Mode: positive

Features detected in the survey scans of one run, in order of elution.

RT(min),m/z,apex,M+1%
0.09,114.967,1.5e1,-
0.13,145.929,2.7e1,-
0.14,143.962,1.8e1,-
0.24,143.957,2.4e1,-
0.25,186.957,2.7e1,-
0.26,135.946,1.7e1,-
0.30,118.941,1.6e1,-
0.31,143.959,2.0e1,-
0.36,112.957,1.5e1,-
0.38,130.966,4.2e1,-
0.39,145.931,2.5e1,-
0.47,143.958,2.2e1,-
0.48,186.957,2.1e1,-
0.52,117.935,2.4e1,-
0.55,142.963,1.5e1,-
0.57,186.958,2.2e1,-
0.63,118.942,1.3e1,-
0.68,112.111,1.5e1,-
0.68,146.167,6.4e1,-
0.70,123.044,3.7e1,-
0.70,841.827,2.7e1,-
0.70,216.909,2.3e1,-
0.70,570.828,2.3e1,-
0.70,911.792,1.8e1,-
0.71,613.877,6.2e1,-
0.71,452.894,6.0e1,-
0.71,450.894,5.9e1,-
0.71,496.902,5.7e1,-
0.71,755.844,5.7e1,-
0.71,754.848,5.6e1,-
0.71,615.848,5.4e1,-
0.71,757.826,5.1e1,-
0.71,226.986,4.9e1,-
0.71,584.885,4.4e1,-
0.71,497.903,4.4e1,-
0.71,244.866,4.2e1,-
0.71,786.802,4.0e1,-
0.71,105.004,3.7e1,-
0.71,499.883,3.7e1,-
0.71,298.938,3.2e1,-
0.71,453.895,3.0e1,-
0.71,897.802,2.7e1,-
0.71,110.678,2.5e1,-
0.71,636.805,2.3e1,-
0.71,654.832,2.1e1,-
0.71,110.546,2.0e1,-
0.71,930.729,1.9e1,-
0.71,656.842,1.8e1,-
0.71,149.953,1.7e1,-
0.71,666.783,1.3e1,-
0.72,411.923,5.8e1,-
0.72,482.853,5.4e1,-
0.72,368.870,5.3e1,-
0.72,756.836,5.2e1,-
0.72,558.837,5.1e1,-
0.72,498.899,5.0e1,-
0.72,451.898,4.3e1,-
0.72,583.892,4.2e1,-
0.72,869.817,3.8e1,-
0.72,646.829,3.6e1,-
0.72,582.884,3.6e1,-
0.72,272.942,3.5e1,-
0.72,369.869,3.3e1,-
0.72,297.943,3.3e1,-
0.72,899.789,3.3e1,-
0.72,265.933,2.9e1,-
0.72,367.875,2.9e1,-
0.72,241.996,2.9e1,-
0.72,110.317,2.9e1,-
0.72,569.842,2.2e1,-
0.72,840.842,2.1e1,-
0.72,110.263,1.9e1,-
0.73,610.879,6.6e1,-
0.73,611.886,6.3e1,-
0.73,528.877,6.2e1,-
0.73,113.966,4.9e1,-
0.73,117.945,4.3e1,-
0.73,475.779,4.3e1,-
0.73,727.850,3.6e1,-
0.73,682.813,3.2e1,-
0.73,224.905,2.9e1,-
0.73,153.034,2.8e1,-
0.73,156.015,2.3e1,-
0.73,203.920,1.7e1,-
0.74,100.024,5.6e1,-
0.74,443.874,4.6e1,-
0.74,132.997,3.9e1,-
0.74,871.801,3.9e1,-
0.74,115.990,3.0e1,-
0.74,152.036,2.8e1,-
0.74,513.805,2.2e1,-
0.74,676.797,2.1e1,-
0.84,336.947,3.6e1,-
0.85,350.772,3.7e1,-
0.85,223.971,3.6e1,-
0.85,149.063,5.8e1,-
0.85,120.064,3.9e1,-
0.86,252.974,5.3e1,-
0.86,744.722,2.4e1,-
0.87,118.086,3.7e1,-
0.88,203.052,4.7e1,-
0.88,298.991,3.7e1,-
0.88,277.028,2.6e1,-
0.89,197.007,5.4e1,-
0.89,175.123,1.7e1,-
0.92,120.065,2.4e1,-
0.93,462.178,4.8e1,-
0.93,1210.349,3.3e1,-
0.93,157.012,2.9e1,-
0.94,364.063,5.7e1,-
0.94,1067.308,5.7e1,-
0.94,618.227,5.4e1,-
0.94,109.028,4.3e1,-
0.94,493.138,3.8e1,-
0.94,712.686,3.6e1,-
0.94,115.038,3.4e1,-
0.94,189.039,3.1e1,-
0.95,134.045,6.5e1,-
0.95,541.131,6.3e1,39
0.95,382.477,5.7e1,-
0.95,322.085,5.7e1,-
0.95,525.655,5.5e1,59
0.95,354.098,2.5e1,-
0.96,133.060,5.9e1,-
0.96,396.033,4.6e1,-
0.96,1141.242,3.8e1,-
0.96,448.158,3.8e1,-
0.96,777.116,3.5e1,-
0.96,1201.223,6.2e1,-
0.96,799.124,6.1e1,-
0.96,805.175,5.0e1,-
0.96,385.088,4.2e1,-
0.97,229.154,5.1e1,-
0.97,455.007,4.6e1,-
0.97,553.055,4.3e1,-
0.97,499.109,4.2e1,37
0.97,157.015,2.2e1,-
0.98,1239.194,4.9e1,-
0.98,279.041,2.5e1,-
0.98,836.115,2.5e1,-
0.99,897.081,3.8e1,-
1.00,210.940,3.8e1,-
1.00,995.045,2.9e1,-
1.00,463.067,2.8e1,-
1.00,174.890,2.8e1,-
1.00,509.026,2.7e1,-
1.00,898.072,1.9e1,-
1.00,381.942,1.8e1,-
1.01,314.968,2.9e1,-
1.01,629.940,1.4e1,-
1.01,518.011,2.7e1,-
1.01,212.843,2.2e1,-
1.01,465.044,1.8e1,-
1.01,310.815,1.7e1,-
1.02,569.914,1.3e1,-
1.04,799.108,1.4e1,-
1.05,275.989,4.0e1,-
1.05,261.040,3.6e1,-
1.05,553.062,1.9e1,-
1.05,601.061,1.8e1,-
1.05,518.000,1.6e1,-
1.05,307.084,1.5e1,-
1.06,576.103,1.9e1,-
1.06,205.952,1.7e1,-
1.07,335.067,2.0e1,-
1.07,152.057,1.3e1,-
1.07,157.010,2.8e1,-
1.08,143.031,1.8e1,-
1.10,494.004,1.7e1,-
1.12,265.012,3.6e1,-
1.12,543.126,2.5e1,-
1.12,348.064,2.3e1,-
1.13,322.964,2.3e1,-
1.13,321.957,2.0e1,-
1.13,189.037,1.8e1,-
1.14,277.964,6.5e1,-
1.14,157.013,3.3e1,-
1.15,276.119,2.4e1,-
1.18,113.021,1.4e1,-
1.20,543.130,4.7e1,-
1.21,147.074,3.0e1,-
1.21,115.038,1.5e1,-
1.22,362.994,4.1e1,-
1.22,189.042,1.7e1,-
1.23,158.961,2.4e1,-
1.24,127.040,1.8e1,-
1.26,128.952,1.7e1,-
1.26,129.015,1.5e1,-
1.28,130.964,1.9e1,-
1.29,277.105,6.6e1,-
1.29,247.041,5.2e1,-
1.29,148.059,3.2e1,-
1.29,349.967,1.4e1,-
1.30,275.988,2.6e1,-
1.30,133.058,1.4e1,-
1.31,115.041,2.7e1,-
1.31,145.966,1.6e1,-
1.32,460.200,4.5e1,-
1.32,543.118,3.4e1,-
1.33,308.094,5.8e1,-
